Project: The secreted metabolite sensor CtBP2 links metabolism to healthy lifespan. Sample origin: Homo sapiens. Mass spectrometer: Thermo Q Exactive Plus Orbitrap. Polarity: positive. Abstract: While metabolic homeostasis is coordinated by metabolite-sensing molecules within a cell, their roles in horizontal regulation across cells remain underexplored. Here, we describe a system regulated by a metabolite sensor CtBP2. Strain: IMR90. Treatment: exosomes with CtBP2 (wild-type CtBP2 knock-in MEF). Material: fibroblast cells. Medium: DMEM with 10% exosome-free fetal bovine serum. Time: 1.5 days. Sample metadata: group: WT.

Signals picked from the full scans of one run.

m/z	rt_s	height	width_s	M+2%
677.779	402	3.3e4	4	68
593.184	402	2.8e4	3	33
84.960	402	2.7e4	30	-
679.352	402	2.5e4	4	-
679.637	402	2.2e4	4	-
245.137	402	2.2e4	3	-
596.186	402	2.0e4	4	-
796.911	402	1.8e4	4	-
683.496	402	1.7e4	4	-
293.170	402	1.6e4	3	-
791.741	402	1.5e4	4	-
681.639	402	1.3e4	3	-
160.990	402	1.2e4	28	-
677.350	403	3.3e4	4	-
677.923	403	3.2e4	4	-
789.906	403	2.3e4	4	-
130.159	403	1.7e4	3	-
276.155	403	1.5e4	3	-
595.058	403	1.4e4	3	-
594.933	403	1.3e4	5	-
594.684	403	1.2e4	5	-
683.639	403	1.2e4	5	-
129.066	403	1.4e5	2	-
193.068	403	1.3e5	2	-
158.117	403	2.3e4	36	-
164.984	403	2.0e4	13	-
677.207	403	2.0e4	4	-
679.922	403	1.5e4	5	-
544.234	404	1.2e5	3	-
382.181	404	5.4e4	3	-
280.201	404	4.9e4	3	-
145.049	404	2.1e4	4	-
141.091	404	1.3e4	9	-
680.065	404	1.2e4	4	-
130.069	405	7.5e4	3	-
750.085	405	5.9e4	3	-
259.201	405	3.6e4	3	-
83.060	405	2.1e4	3	-
246.144	405	1.4e4	3	-
274.649	405	1.3e4	3	-
136.061	405	1.3e4	2	-
194.066	405	6.2e4	3	-
150.055	405	2.2e4	3	-
193.566	405	2.0e4	3	-
237.103	405	1.9e4	3	-
146.974	405	1.2e4	21	-
150.969	406	9.5e4	20	-
282.100	406	1.3e4	3	-
194.117	406	2.2e4	67	-
201.065	406	1.3e4	4	-
157.086	406	1.1e4	4	-
181.987	407	2.5e4	21	-
101.060	408	1.1e4	23	-
162.076	408	4.7e4	2	-
172.169	408	4.1e4	2	-
705.938	409	7.8e4	5	-
618.072	409	7.4e4	4	-
394.215	409	6.2e4	3	-
90.055	409	5.7e4	3	-
823.260	409	5.6e4	4	-
708.653	409	4.6e4	3	-
706.654	409	4.4e4	2	-
618.198	409	4.2e4	4	-
706.797	409	2.8e4	3	-
128.717	409	2.7e4	3	-
619.947	409	2.3e4	4	-
72.055	409	1.9e4	3	-
677.493	409	1.5e4	5	-
170.032	409	1.4e4	3	-
180.102	409	1.3e4	2	-
231.600	409	1.2e4	2	-
618.573	409	1.2e4	5	-
249.155	410	9.5e4	4	-
823.928	410	9.0e4	5	-
621.193	410	8.7e4	4	-
706.225	410	8.7e4	5	-
823.427	410	8.7e4	5	-
617.947	410	8.7e4	3	-
706.368	410	7.6e4	5	-
709.647	410	7.4e4	4	-
525.284	410	7.0e4	3	-
621.569	410	6.2e4	4	-
706.511	410	6.0e4	4	-
826.260	410	5.8e4	3	-
826.092	410	5.8e4	3	-
708.510	410	4.7e4	4	-
617.822	410	4.6e4	3	-
621.067	410	4.4e4	3	30
300.198	410	4.1e4	4	-
549.622	410	3.2e4	3	-
114.066	410	2.3e4	3	-
825.924	410	2.1e4	4	-
794.412	410	2.1e4	3	-
619.821	410	2.0e4	3	-
264.143	410	1.9e4	3	-
621.944	410	1.9e4	3	-
149.002	410	1.8e4	6	-
708.796	410	1.8e4	4	-
619.696	410	1.5e4	3	-
549.286	410	1.3e4	4	-
